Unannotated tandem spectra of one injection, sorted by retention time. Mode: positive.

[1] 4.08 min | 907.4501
mass,Abund
230.0739,18.9
272.1581,9.6
277.1113,7.9
289.1870,16.3
315.1682,9.4
343.1607,58.5
418.2297,29.0
419.2357,10.3
434.2022,15.6
435.1971,8.2
490.2303,36.9
491.2353,7.8
522.2965,8.0
548.2695,20.1
619.2729,27.6
620.2789,11.1
678.3744,9.1
734.3613,11.5
742.2928,9.9
759.3290,23.6
760.3294,11.7
776.3506,26.5
777.3698,14.2
864.4368,8.6
890.4282,33.5
891.4282,18.0
892.4290,8.0
907.4509,100.0

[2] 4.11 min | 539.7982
mass,Abund
118.0883,9.5
120.0822,12.9
129.1037,18.7
147.1092,10.2
159.0920,10.6
173.1276,30.7
189.1239,20.1
201.1219,29.4
212.1023,27.6
215.1351,9.3
229.1157,13.0
229.1549,30.4
242.1462,15.1
263.1390,53.6
280.1638,14.2
297.1551,100.0
297.2039,10.9
298.1573,19.6
299.1679,11.3
300.1616,15.9
325.1524,82.5
325.1861,27.3
326.1504,11.5
342.2107,12.5
410.2475,8.6
438.2329,29.8
453.2501,35.2
524.2867,21.2

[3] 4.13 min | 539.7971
mass,Abund
120.0797,16.0
129.0995,27.4
136.0776,19.6
159.0898,16.1
173.1267,54.7
200.1443,14.2
201.1245,20.5
212.1012,27.7
229.1559,25.5
231.1130,13.6
244.1320,13.1
250.1269,14.8
263.1381,100.0
264.1418,21.3
279.1703,15.2
297.1544,79.2
298.1589,22.1
299.1647,21.7
325.1505,95.1
325.1860,49.0
326.1566,13.7
342.2097,27.3
411.1962,13.6
438.2358,17.6
453.2443,40.3
454.2515,12.2
507.2646,14.5
524.2808,22.9

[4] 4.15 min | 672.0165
mass,Abund
86.0977,5.9
115.0867,4.1
120.0811,4.4
136.0776,4.3
185.1639,5.1
212.1369,7.0
229.1537,11.2
261.1536,4.5
263.1389,100.0
264.1405,10.5
295.1774,4.8
300.1532,4.6
301.1436,4.4
323.1701,35.2
324.1781,7.9
394.2120,4.5
434.7249,4.2
462.2614,5.0
497.2419,6.1
533.3026,16.3
534.3165,4.2
585.3078,6.8
586.3017,4.9
600.3191,4.1
601.3288,6.6
636.3131,4.3
669.3271,4.5
669.3679,5.6

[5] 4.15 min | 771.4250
mass,Abund
173.0935,11.5
229.1207,15.6
229.1552,25.2
230.1159,15.6
245.0718,12.2
247.1247,11.2
263.1440,15.4
316.1493,32.5
375.2212,26.3
387.1851,16.1
401.2407,11.9
429.2377,22.9
430.2339,14.0
472.2716,15.4
500.2712,60.7
501.2735,29.4
521.7909,26.0
526.2556,14.3
562.3180,19.2
566.3184,11.2
672.8514,13.4
712.8763,11.9
713.8829,11.4
768.4161,20.4
768.7356,32.1
769.0681,39.4
769.3967,51.3
771.4225,100.0

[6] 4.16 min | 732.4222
mass,Abund
120.0807,17.9
159.0929,18.3
185.0891,18.1
201.1246,23.4
215.1395,38.1
229.1550,13.6
231.1698,13.0
259.1829,11.1
263.1405,12.7
280.1670,19.4
298.1804,25.1
318.1830,11.0
332.1532,16.3
370.2129,14.6
415.2527,100.0
416.2694,16.1
417.2484,13.2
427.2366,14.4
445.2326,13.4
472.2538,13.9
489.2829,12.8
517.2747,29.0
518.2897,13.4
562.3168,31.0
563.3351,12.7
597.3381,18.4
598.3377,19.5
615.3478,15.9

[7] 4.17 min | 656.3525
mass,Abund
120.0782,38.6
136.0739,22.0
173.0573,25.1
215.1445,36.4
229.1511,20.0
230.0781,69.9
233.1639,14.9
236.1064,13.6
249.1599,13.2
262.1176,17.7
277.1510,14.7
293.1124,21.3
344.1446,19.2
349.1507,69.2
350.1458,15.6
371.2412,15.3
377.1433,100.0
378.1464,17.4
413.2403,18.2
462.2360,21.6
490.2317,36.0
557.3298,22.2
557.8577,15.1
592.8559,29.5
593.3564,25.2
653.3740,19.0
654.3063,17.5
656.3458,24.7

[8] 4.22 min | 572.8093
mass,Abund
120.0811,32.0
130.0620,21.6
159.0891,19.6
175.1183,16.0
182.0810,17.7
213.1577,18.4
215.1390,22.9
217.1326,36.1
227.1777,23.2
229.1201,15.4
229.1529,41.3
245.1317,26.1
273.1355,100.0
274.1389,16.8
276.1328,28.0
300.1671,14.4
301.1276,41.7
302.1326,22.5
342.1955,26.1
362.2025,46.0
414.2144,34.4
423.2210,15.5
426.1967,18.6
529.3447,16.6
565.3069,19.8
570.9627,17.0
571.2705,16.0
572.8149,23.0

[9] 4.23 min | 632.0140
mass,Abund
104.0520,11.0
110.0702,19.8
124.0831,9.9
166.0883,9.6
173.1301,8.6
201.1180,11.6
213.1598,9.4
215.1400,13.8
223.1593,7.2
225.1309,9.1
229.1473,21.5
263.1382,23.2
277.1600,7.5
286.1381,12.8
287.1440,7.3
354.1593,10.4
357.1787,14.8
371.2272,7.9
389.2138,9.8
395.1889,8.3
400.2321,15.3
411.2187,8.4
429.2717,7.1
501.7926,7.3
514.3057,7.2
615.2869,7.6
630.3088,7.7
632.0123,100.0

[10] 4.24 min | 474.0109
mass,Abund
120.0804,89.9
129.0703,34.9
129.1027,35.9
130.1048,42.6
136.0716,84.6
147.1104,74.5
199.0755,58.1
201.1218,66.1
215.1368,43.6
229.1186,83.2
250.1535,39.9
251.1532,40.3
253.1678,100.0
270.1915,64.7
278.1522,41.9
279.1009,51.3
279.1536,39.9
285.1599,39.6
297.1373,36.9
345.7084,34.6
383.2802,36.6
391.2310,55.0
411.9939,37.3
435.0048,35.6
442.1655,46.3
472.2140,44.0

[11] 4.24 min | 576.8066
mass,Abund
120.0807,46.5
121.0843,11.3
132.1034,8.2
157.1363,8.1
201.1220,15.1
215.1387,11.6
219.1492,100.0
229.1676,9.7
233.0908,9.6
245.1277,18.7
245.1841,10.7
247.1426,34.7
263.1323,14.0
288.2016,13.9
300.1541,18.5
314.1492,9.4
334.1355,11.5
361.1884,13.0
362.2059,23.7
371.2352,7.8
447.2244,11.2
449.2306,8.2
476.2166,11.8
478.2500,10.0
489.7634,13.2
564.3164,27.9
565.3159,11.6
576.8062,46.7

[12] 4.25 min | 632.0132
mass,Abund
110.0694,14.9
129.1016,22.3
132.1099,13.2
147.1092,11.3
201.1236,10.9
205.0982,27.0
215.1366,30.0
228.1324,14.0
229.1240,13.7
229.1526,47.4
230.1603,10.2
258.1292,12.2
263.0941,16.6
263.1378,13.1
274.1107,17.0
294.1788,12.2
316.1490,20.1
318.1790,22.5
338.1993,11.1
358.1645,10.8
404.7399,10.3
451.2068,11.3
464.2585,13.0
473.2426,13.8
547.7252,11.1
629.3284,15.5
630.3250,10.2
632.0143,100.0

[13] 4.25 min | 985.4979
mass,Abund
127.0841,2.7
199.1444,2.8
218.1344,2.9
271.0607,2.8
279.1701,2.6
415.1928,7.1
416.1935,11.3
429.2056,2.5
458.2258,100.0
459.2243,23.9
460.2296,5.0
471.2623,2.9
500.3004,4.0
512.2677,4.1
528.2799,8.6
529.2680,2.7
571.3066,14.8
572.3085,3.6
580.8152,2.6
700.3725,4.5
797.3792,2.8
798.3828,4.2
816.4597,3.0
905.1569,2.6
975.3175,2.6
982.1768,2.9
982.5963,5.9
985.4988,55.3

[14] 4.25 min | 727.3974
mass,Abund
159.1148,10.2
187.1436,100.0
188.1428,13.8
202.0816,12.4
215.1385,33.0
229.1532,36.7
263.1390,19.1
278.1618,8.2
316.1489,31.5
330.1667,8.0
372.1866,8.9
414.2209,10.4
425.7804,9.6
429.2360,33.9
509.8175,8.7
510.3192,11.0
512.2702,13.1
527.2785,8.1
540.2643,9.7
545.2598,12.4
561.3416,10.4
564.3061,9.0
638.3234,10.4
641.3454,8.0
722.0477,10.5
723.9300,9.5
725.3989,15.6
725.7578,9.8

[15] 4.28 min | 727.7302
mass,Abund
173.0572,2.8
187.1427,100.0
188.1476,11.6
215.1381,60.0
216.1417,4.9
229.1170,4.4
229.1531,3.3
329.1550,2.7
330.1687,11.3
331.1197,5.4
331.1684,3.6
349.1468,4.6
377.1441,3.9
387.1914,4.5
436.7658,4.8
444.2093,4.9
462.2338,3.3
490.2324,3.4
504.2860,3.2
563.2781,4.5
573.2755,3.8
591.2744,5.1
633.3336,2.9
657.3814,4.4
686.3492,2.8
704.3589,4.9
721.7299,5.6
727.7291,46.7

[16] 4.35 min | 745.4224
mass,Abund
136.0780,22.5
159.0931,22.2
201.1248,20.1
215.1392,14.8
228.1330,14.8
245.1867,17.0
255.1522,16.7
272.1755,68.7
287.1675,30.6
297.1544,44.5
300.1681,34.6
315.1667,53.0
316.1668,12.0
340.1640,15.0
400.2617,12.5
428.2483,25.3
446.2628,34.0
483.2328,31.2
501.2414,35.9
569.3122,13.9
586.3386,26.0
587.3305,12.0
596.3116,17.2
597.3233,11.8
614.3242,18.8
615.3274,23.4
728.4014,21.1
745.4258,100.0

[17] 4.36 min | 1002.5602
mass,Abund
159.0932,4.5
373.1890,13.4
428.2484,7.0
486.2734,16.8
517.2939,15.5
518.2969,4.9
543.2959,6.8
555.2856,4.4
596.3309,4.9
600.3221,7.9
614.3387,4.4
630.3782,10.8
669.3391,11.8
670.3392,4.5
687.3431,17.3
764.4052,6.0
782.4194,52.8
783.4275,13.8
800.4322,29.4
801.4236,14.3
816.4646,11.3
895.5018,9.9
896.5072,5.7
913.5099,32.3
914.5111,16.3
915.5223,9.8
966.5425,4.4
1002.5576,100.0

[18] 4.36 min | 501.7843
mass,Abund
86.0968,22.0
118.0894,13.0
120.0847,19.3
159.0937,100.0
187.0859,22.6
187.1046,18.8
202.0849,11.2
203.1403,50.7
227.1751,13.3
228.1326,14.8
243.1309,16.7
272.1734,59.0
278.1481,12.8
287.1836,16.7
297.1500,27.1
315.1645,25.9
340.1632,11.2
369.2171,13.5
373.1864,59.5
383.2321,13.2
410.2338,12.3
428.2432,25.2
447.2159,11.1
455.2569,12.8
456.2329,11.2
473.2446,11.4
483.2291,12.8
486.2754,26.7

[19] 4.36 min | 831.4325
mass,Abund
215.1434,9.8
374.1570,9.0
407.2259,7.9
432.2260,8.1
487.2629,13.5
584.8028,8.3
585.3196,13.8
600.3191,14.8
614.8432,12.5
616.3306,11.2
663.3760,8.4
665.8638,10.3
685.3353,9.1
692.3821,9.4
702.3568,10.5
714.1234,8.3
732.3179,8.0
737.3917,7.7
808.0988,10.0
818.3941,10.0
827.3496,14.6
827.8206,12.0
828.3819,9.8
828.4738,10.1
828.9467,9.9
828.9765,10.9
829.4649,22.2
831.4299,100.0

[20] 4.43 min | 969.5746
mass,Abund
197.1320,8.7
204.0843,9.0
230.1205,9.5
316.1607,24.4
324.2225,12.3
377.1898,11.4
432.2274,8.6
457.1472,10.1
522.2424,9.5
547.2889,76.8
548.2913,58.5
572.2213,9.3
598.7844,8.6
643.2559,8.7
697.8848,8.5
719.0435,8.6
743.4099,53.7
744.4145,29.1
761.3163,8.5
817.7868,9.6
905.9777,11.3
922.9817,9.5
940.5593,8.8
965.8303,8.6
966.0052,12.8
966.4957,29.9
967.5087,32.8
969.5733,100.0

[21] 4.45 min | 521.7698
mass,Abund
78.0420,12.6
110.0693,18.6
120.0815,100.0
129.1012,12.0
136.0741,12.1
166.0838,25.7
201.1259,17.4
217.1422,11.2
225.1227,11.6
240.0965,13.3
249.1204,25.3
263.1394,33.0
267.1335,29.8
270.1891,11.5
279.1670,10.6
294.1584,11.2
294.1793,12.8
297.1252,19.3
389.2636,11.4
397.6750,11.3
417.2548,17.6
420.2473,10.8
459.8611,12.3
463.2346,10.8
513.2681,16.0
517.5880,10.4
517.8024,16.5
520.2596,11.0

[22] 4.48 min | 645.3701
mass,Abund
86.0973,21.8
120.0819,15.7
129.1008,19.2
187.1064,13.4
215.1362,13.0
229.1536,61.6
279.1623,7.7
281.1212,24.2
294.1780,8.2
299.1333,8.7
311.1916,7.9
318.1862,8.1
433.2161,9.7
460.2273,7.8
523.3010,8.7
527.2950,7.8
531.2996,15.3
541.7903,7.7
546.9194,9.5
566.0013,7.7
578.2352,8.0
581.3169,10.7
582.7906,9.2
601.0022,9.1
615.3707,8.1
627.8871,8.0
635.5259,9.3
645.3675,100.0

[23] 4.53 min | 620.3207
mass,Abund
74.0613,17.1
136.0728,18.0
197.0888,17.7
201.1229,15.9
207.1117,83.3
214.1202,17.8
215.1394,16.4
229.1142,17.3
229.1531,25.6
235.1056,100.0
236.1087,38.8
263.1406,18.4
288.2021,35.2
302.1468,31.7
329.1384,19.8
335.1823,19.1
342.2029,19.0
343.2190,18.1
417.2421,35.2
432.1873,16.0
448.2166,20.8
460.2209,16.0
489.2574,24.8
564.3086,53.0
565.3134,29.1
578.5716,16.0
618.0452,18.8
620.3148,42.0

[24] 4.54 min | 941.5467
mass,Abund
215.0926,10.4
229.1504,23.6
325.1291,8.8
357.1208,14.0
405.2113,22.7
411.3129,7.4
421.2075,20.0
470.2009,8.1
487.2365,7.9
518.3082,11.3
555.2899,8.5
582.3183,8.8
583.2865,23.8
600.3186,50.0
601.3270,16.5
665.3691,8.6
685.4323,16.9
693.7469,7.6
695.3969,11.1
696.3732,40.0
697.3704,22.5
698.3768,9.7
713.3958,100.0
714.4044,25.9
715.3958,15.7
827.4478,7.6
939.5037,7.9
941.5421,71.6

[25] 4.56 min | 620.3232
mass,Abund
132.1000,47.7
136.0755,39.9
159.0945,48.0
166.0855,60.4
207.1085,90.6
224.1158,38.6
227.1704,41.2
235.1058,100.0
242.1875,36.4
247.1159,66.9
249.1212,41.6
263.1378,36.4
302.1549,51.3
318.1724,64.3
334.1710,96.8
341.2126,71.4
342.2089,43.8
370.6702,45.1
419.2036,41.6
426.2439,36.0
427.6982,34.4
474.2290,36.4
503.2731,52.3
536.2157,49.0
564.3079,76.6
565.3173,39.0
567.5878,41.6
585.7392,38.3

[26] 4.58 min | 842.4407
mass,Abund
120.0816,4.5
248.1335,5.2
276.1337,8.3
277.1401,5.7
279.1690,10.1
389.2198,9.1
477.2386,3.8
508.2819,2.8
593.3095,3.2
616.3064,2.9
638.3116,3.4
680.3387,3.8
689.8704,3.5
703.3538,6.9
703.8533,7.1
705.8761,3.7
723.3732,3.0
745.8912,3.7
752.3845,3.0
759.9023,17.6
760.4074,10.9
760.8981,8.8
761.4091,3.1
762.8852,2.8
833.9397,3.2
839.9478,3.4
840.4662,8.0
842.4399,100.0

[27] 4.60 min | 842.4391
mass,Abund
165.1008,4.9
276.1337,22.7
277.1340,7.6
279.1690,7.9
389.2172,13.1
390.2172,3.4
470.2934,4.4
566.3098,3.4
576.3007,6.2
662.3263,4.4
680.3542,3.5
703.3636,5.0
703.8745,4.2
704.8710,4.4
705.3705,5.0
745.8893,3.9
746.3967,3.9
750.9019,5.5
751.3964,3.7
751.8973,3.8
759.8953,18.1
760.4097,11.0
760.8886,5.5
761.8998,3.3
833.9306,7.0
839.4423,3.9
840.4490,4.4
842.4376,100.0

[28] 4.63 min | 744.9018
mass,Abund
229.1603,12.8
246.0903,40.1
263.1391,11.6
272.1255,11.2
333.1197,21.5
418.2473,10.3
439.1841,10.3
452.1922,15.5
511.3757,12.3
537.7738,10.0
564.3160,23.2
571.0414,10.1
579.2677,15.5
623.8187,9.5
653.0634,9.7
722.9584,9.6
725.3489,12.5
734.8512,9.8
738.9393,9.6
742.2143,10.0
742.3604,28.3
742.5635,67.0
742.7574,87.7
742.8583,93.2
742.9587,70.3
743.1545,45.2
743.3663,100.0
744.9000,12.8

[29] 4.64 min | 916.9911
mass,Abund
101.0774,53.2
204.0902,44.7
215.1364,53.7
265.1776,45.3
381.1994,49.5
447.1819,45.8
499.3151,51.1
500.4657,49.5
523.1945,43.7
619.3293,52.1
692.1143,44.2
729.7228,51.1
761.4702,52.1
787.4137,44.7
797.1432,46.3
831.9074,43.2
855.0834,48.4
861.1262,97.9
869.4369,55.8
886.2139,48.4
902.8317,58.4
911.6998,50.0
913.3510,58.4
913.9586,83.2
914.4981,94.7
915.0200,52.1
915.1917,46.3
915.3985,100.0

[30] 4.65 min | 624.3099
mass,Abund
129.1037,4.2
185.1651,30.0
187.1426,5.4
213.1588,9.5
215.1421,8.5
216.1370,4.5
229.1306,3.6
229.1542,4.8
247.1095,100.0
248.1184,13.3
249.1182,3.8
249.2257,3.6
295.1357,3.5
360.1971,5.1
371.1830,4.0
395.1030,3.7
435.2212,3.6
461.2739,3.6
480.8101,3.3
487.2663,5.1
501.2429,3.8
529.1982,4.9
543.2328,3.8
572.7413,3.6
594.6118,4.4
621.8631,3.6
622.0276,44.8
624.3117,8.5

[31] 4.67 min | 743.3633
mass,Abund
173.0821,6.3
215.1378,6.6
229.0672,7.4
246.0878,25.9
288.1981,11.0
315.1124,8.5
333.1205,21.1
344.1984,6.6
397.2857,9.0
417.2615,11.1
435.1751,6.8
445.1530,7.6
452.2134,7.4
462.1732,11.0
463.1799,6.8
539.6938,6.8
564.3130,29.1
579.2651,7.9
659.4132,6.9
719.3536,7.5
722.7583,11.1
722.9586,9.4
726.3361,6.6
733.8607,12.5
734.3697,10.5
734.8450,6.5
741.8055,7.6
743.3636,100.0

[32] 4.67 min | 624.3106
mass,Abund
131.0525,7.1
136.0791,6.7
185.0918,6.2
185.1647,19.4
215.1349,7.9
247.1109,73.0
248.1743,7.3
249.1030,5.9
251.1323,8.1
261.1327,6.3
261.1542,6.9
360.2319,5.6
386.2098,5.7
468.1387,6.2
512.3246,7.4
520.7652,6.4
527.2657,6.8
527.3287,8.3
532.3045,6.0
538.5934,8.1
540.2352,6.8
547.2780,7.3
568.8574,9.4
576.2865,6.7
579.0635,6.0
601.0629,8.8
615.8272,5.9
622.0284,100.0

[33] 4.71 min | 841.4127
mass,Abund
175.0892,5.6
187.0734,8.3
200.1378,7.0
202.0811,12.5
219.0930,8.0
258.1081,8.1
276.1165,11.4
332.1520,5.6
344.1662,5.1
347.1523,6.9
348.1568,7.1
349.1534,16.0
440.2170,10.5
448.2294,6.3
449.2144,10.6
539.2785,6.5
603.7640,5.6
677.2836,6.2
704.3554,9.7
704.8526,5.1
774.6162,6.0
790.3618,5.2
796.8885,14.5
797.3869,9.4
816.9499,5.7
832.4030,7.5
837.7476,5.1
841.4072,100.0

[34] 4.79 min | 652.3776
mass,Abund
84.0436,10.9
120.0769,15.1
159.0894,26.0
215.1255,13.7
229.1171,14.7
229.1537,100.0
233.1653,11.8
244.1160,16.4
263.1356,14.9
298.1627,11.5
341.2194,10.8
341.2443,12.0
359.1688,11.7
372.1582,31.1
373.1624,11.0
381.1757,12.9
406.1955,13.0
442.2641,22.5
443.2656,16.6
463.2315,14.5
472.2533,15.6
485.2430,25.6
516.2061,11.2
542.2365,12.8
555.3218,13.9
558.8075,11.1
571.3293,27.4
622.3617,17.7

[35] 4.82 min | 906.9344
mass,Abund
209.0855,5.6
229.1518,11.0
316.9966,5.6
347.1541,6.5
616.3407,6.5
649.4095,7.3
661.3309,5.4
675.3256,6.2
677.3197,7.6
733.8472,6.5
746.6185,5.4
768.5145,5.8
770.8736,7.0
796.7257,7.0
800.4036,5.5
861.3981,7.1
863.4070,12.5
863.8932,7.2
864.4061,6.8
872.6296,5.9
897.2648,7.1
897.9456,5.6
898.4445,12.3
903.4460,6.1
903.8303,6.3
904.5364,11.4
904.9398,6.4
906.9368,100.0

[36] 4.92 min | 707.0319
mass,Abund
120.0807,7.2
184.0730,6.3
203.1464,5.3
207.1147,5.5
220.0897,5.2
229.1529,100.0
230.1540,14.6
246.0902,8.7
249.1527,4.9
279.1706,6.6
300.1886,14.4
345.1588,17.1
366.1742,5.1
373.1856,8.8
379.2365,5.1
397.2220,5.1
476.2376,5.6
522.3206,5.8
580.2678,4.9
583.7975,5.4
611.6059,5.4
625.6189,5.6
626.6533,5.9
654.6115,6.8
672.9133,7.4
703.8892,6.3
704.0116,5.1
705.0508,5.8

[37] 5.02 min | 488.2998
mass,Abund
110.0710,7.3
129.1030,6.2
138.0669,9.2
159.1113,5.7
176.0202,7.4
197.1354,6.4
204.9249,7.5
213.0964,5.0
215.0986,6.8
298.1552,6.9
323.1734,5.2
342.0536,6.1
350.9096,6.7
352.1639,6.1
382.9422,6.0
393.1158,5.2
406.9016,5.2
413.2878,8.9
416.1673,5.2
424.2410,5.5
426.2854,6.9
450.3080,7.2
467.3221,5.9
470.2914,9.8
470.7192,6.0
471.2971,5.1
475.1799,6.1
488.2949,100.0

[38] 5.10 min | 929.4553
mass,Abund
143.1595,6.3
217.0782,5.9
345.2030,6.7
373.1934,24.7
502.2530,6.8
556.9124,6.3
564.3080,6.4
569.8641,8.8
588.3239,7.6
643.3501,6.8
648.2401,6.3
668.9342,9.1
769.4272,6.0
780.2480,6.3
782.1421,6.6
786.4279,6.0
801.1061,6.4
801.5645,6.5
804.1048,7.5
818.4032,7.5
863.4000,8.7
866.9240,9.2
898.6645,6.5
920.4446,6.5
926.4988,8.7
926.7609,7.0
927.8298,6.7
929.4522,100.0

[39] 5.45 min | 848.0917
mass,Abund
114.0559,10.8
136.0748,19.5
260.0999,15.3
305.1157,9.5
343.1997,11.7
373.1905,17.2
446.2682,15.5
472.2814,9.7
504.2330,12.2
589.2520,10.6
617.2602,9.0
672.8170,14.5
702.1613,12.4
711.3886,9.8
724.0370,9.1
724.6941,9.6
742.4627,9.6
759.5996,9.8
774.9014,10.4
787.4152,9.4
792.6569,11.3
796.9124,11.1
807.9998,21.6
830.4156,11.1
835.8021,10.7
845.4417,13.5
845.8291,14.2
848.0867,100.0

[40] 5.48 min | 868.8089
mass,Abund
260.1091,67.4
261.1073,33.5
345.1940,100.0
373.1920,73.6
374.1916,26.0
428.2345,38.2
476.2375,28.1
478.2264,28.8
504.2227,42.9
660.3602,36.5
660.3970,31.4
681.8407,26.2
703.3665,29.2
754.8931,26.0
794.9481,34.7
801.4529,30.7
804.7621,58.0
805.0648,25.2
813.4532,26.2
831.4223,25.2
836.4172,25.0
842.0749,33.7
852.3906,29.0
865.4481,39.9
865.8073,46.5
866.0939,27.4
866.4545,42.9
866.7485,38.5

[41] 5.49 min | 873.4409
mass,Abund
127.0840,5.8
175.0892,4.7
260.1054,6.6
307.1632,3.3
345.1940,24.7
373.1899,22.1
374.2061,4.0
428.2350,4.8
476.2295,9.0
504.2437,8.2
505.2301,3.6
525.2582,3.1
619.2711,3.2
681.6506,3.1
704.3680,3.9
774.4261,3.4
798.7445,3.8
837.8224,3.1
840.0930,4.2
846.4080,3.3
852.9757,3.7
864.7595,3.1
865.7588,3.3
870.4009,3.8
871.0809,3.5
871.4420,45.6
871.7702,100.0
873.4435,4.0

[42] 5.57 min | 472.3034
mass,Abund
108.1076,5.1
135.0000,5.4
156.0914,4.9
173.0325,4.5
255.2070,5.8
257.0005,7.2
266.9757,5.3
280.9118,4.2
301.0259,3.8
303.1866,5.2
311.0850,4.4
321.0450,3.7
352.0740,6.2
375.4200,8.1
397.3001,4.7
415.2776,4.7
416.3256,4.8
443.7870,6.2
454.2935,11.6
472.3043,100.0

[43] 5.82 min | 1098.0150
mass,Abund
209.0582,5.2
253.1162,6.2
282.2746,7.6
425.2124,6.2
480.3040,6.3
490.0402,7.0
513.2344,5.6
585.3654,7.9
620.3884,8.3
776.3652,5.8
777.3572,9.6
801.8237,8.0
873.3917,6.7
924.0526,5.5
935.9060,6.6
935.9698,5.3
965.4346,5.7
994.9782,6.3
995.4583,6.2
1015.0391,8.2
1031.0321,10.7
1033.0404,5.9
1038.6265,7.1
1061.9792,7.4
1074.2552,7.5
1079.6201,5.8
1079.9669,5.2
1098.0083,100.0

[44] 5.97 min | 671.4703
mass,Abund
86.0949,2.8
120.0829,2.9
129.1019,74.2
169.0982,3.0
186.1231,100.0
187.1276,9.2
197.1618,4.7
219.1301,3.9
243.1438,6.5
268.2252,6.1
269.2336,2.7
299.2122,5.0
338.2169,3.7
347.2323,5.1
404.2483,8.5
435.3297,13.0
436.3408,4.6
453.3431,20.2
454.3418,4.3
538.4269,9.7
539.4304,4.1
548.4156,18.5
549.4185,8.1
566.4302,45.1
567.4318,8.2
653.4583,4.4
654.4592,2.9
671.4722,51.3

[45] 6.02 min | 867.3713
mass,Abund
87.0978,2.6
259.0981,2.8
277.1258,2.8
316.1467,2.7
364.1026,2.5
368.2326,3.1
371.2002,2.5
437.1884,5.9
451.2783,3.5
453.1670,100.0
454.1680,19.4
455.1626,12.8
456.1719,2.5
492.7782,3.0
515.9718,4.6
562.3040,3.1
586.8413,2.7
589.0771,2.5
604.5326,4.0
640.3499,2.6
676.1585,2.5
683.1746,2.6
711.8341,2.5
741.5964,3.6
760.2849,2.7
816.1968,2.5
842.4525,2.8
860.5013,2.5

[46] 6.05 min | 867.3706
mass,Abund
110.0683,2.9
187.0712,3.7
200.9775,2.9
232.0815,3.1
260.0947,3.3
264.2745,2.8
307.1261,3.5
318.1086,2.9
342.2425,3.3
404.1770,3.0
437.1908,14.1
453.1656,100.0
454.1682,41.1
455.1669,12.5
456.1773,5.2
490.7875,3.4
503.2991,3.3
563.2792,2.9
604.5354,3.9
623.4309,4.1
654.7272,3.2
737.6068,2.9
752.0858,3.4
761.1583,3.1
762.8776,3.4
845.4931,3.3
847.8617,2.9
859.0213,3.1

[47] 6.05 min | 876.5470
mass,Abund
101.0692,6.4
167.9986,6.2
182.0821,6.6
212.1004,5.1
240.1326,5.1
243.1329,5.1
246.0941,5.5
264.2671,15.4
265.2684,4.8
266.2780,8.4
281.1602,5.4
282.2786,77.5
283.2874,14.6
300.2837,13.3
301.2936,5.0
411.2674,6.4
421.2055,5.1
444.3292,70.3
445.3354,18.2
458.2503,4.7
462.3403,100.0
463.3449,36.1
560.1984,4.7
634.0417,6.5
673.3505,4.8
721.7887,4.7
795.0815,5.1
851.4622,5.7

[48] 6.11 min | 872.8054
mass,Abund
101.0697,15.3
187.1453,27.4
189.0656,18.0
215.1426,17.4
249.1241,19.4
306.1469,38.7
343.1966,100.0
344.1969,28.7
437.1933,46.7
453.1700,37.4
454.1717,49.4
455.1699,57.6
456.1721,37.9
462.2482,41.7
575.3334,15.6
722.3886,20.1
771.0967,18.3
789.7622,20.1
790.0964,23.6
790.4226,26.0
794.4492,13.8
801.4272,19.3
808.4467,13.4
833.4292,21.2
833.7850,24.1
834.4475,12.8
834.7722,14.8
872.7980,41.3

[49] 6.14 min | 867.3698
mass,Abund
110.0696,1.2
187.1474,1.1
215.1308,1.2
216.0730,1.3
330.1229,1.1
340.1677,1.2
415.2712,1.2
424.2610,1.0
437.1913,5.4
438.1970,1.3
453.1650,100.0
453.3637,1.1
454.1685,24.2
455.1664,11.1
456.1764,3.6
603.5335,2.1
606.5516,1.0
717.3183,1.3
726.4028,1.1
799.4044,1.1
849.4077,1.4

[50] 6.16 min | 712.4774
mass,Abund
112.0846,3.1
120.0864,2.3
121.0991,2.4
136.0896,3.4
144.0736,2.6
249.1602,2.8
251.2635,2.2
262.2511,2.7
263.1031,2.7
263.2476,2.3
277.1535,3.2
280.2628,100.0
281.2634,15.4
297.2678,2.4
298.2724,12.0
361.2625,2.4
387.0461,2.5
437.1903,5.2
437.2255,2.5
438.1992,2.4
447.2055,3.1
454.2597,2.2
461.2975,2.8
517.7863,2.3
574.3116,2.3
614.3287,3.5
631.1175,2.2
656.3367,2.2

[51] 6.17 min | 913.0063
mass,Abund
243.1324,100.0
261.1425,91.9
262.1501,14.7
356.2096,11.9
374.2256,78.5
375.2314,16.6
419.2367,24.0
437.1882,12.7
487.3066,23.2
518.2932,52.4
616.3558,23.6
617.3701,11.7
631.3763,27.3
669.3549,25.0
687.4013,31.7
725.8954,26.0
726.4014,32.2
726.8989,34.9
760.4213,33.5
782.4423,45.1
782.9360,63.0
783.4346,18.4
783.9361,15.9
788.4297,12.9
846.9593,67.5
847.4561,58.3
847.9504,34.9
913.0046,19.4

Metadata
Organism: Homo sapiens
Mass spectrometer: maXis
Method: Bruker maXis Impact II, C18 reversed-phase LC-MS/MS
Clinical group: cystic fibrosis
Material: sputum
Extract: ethyl acetate and methanol
Project: Longitudinal CF Sputum Samples
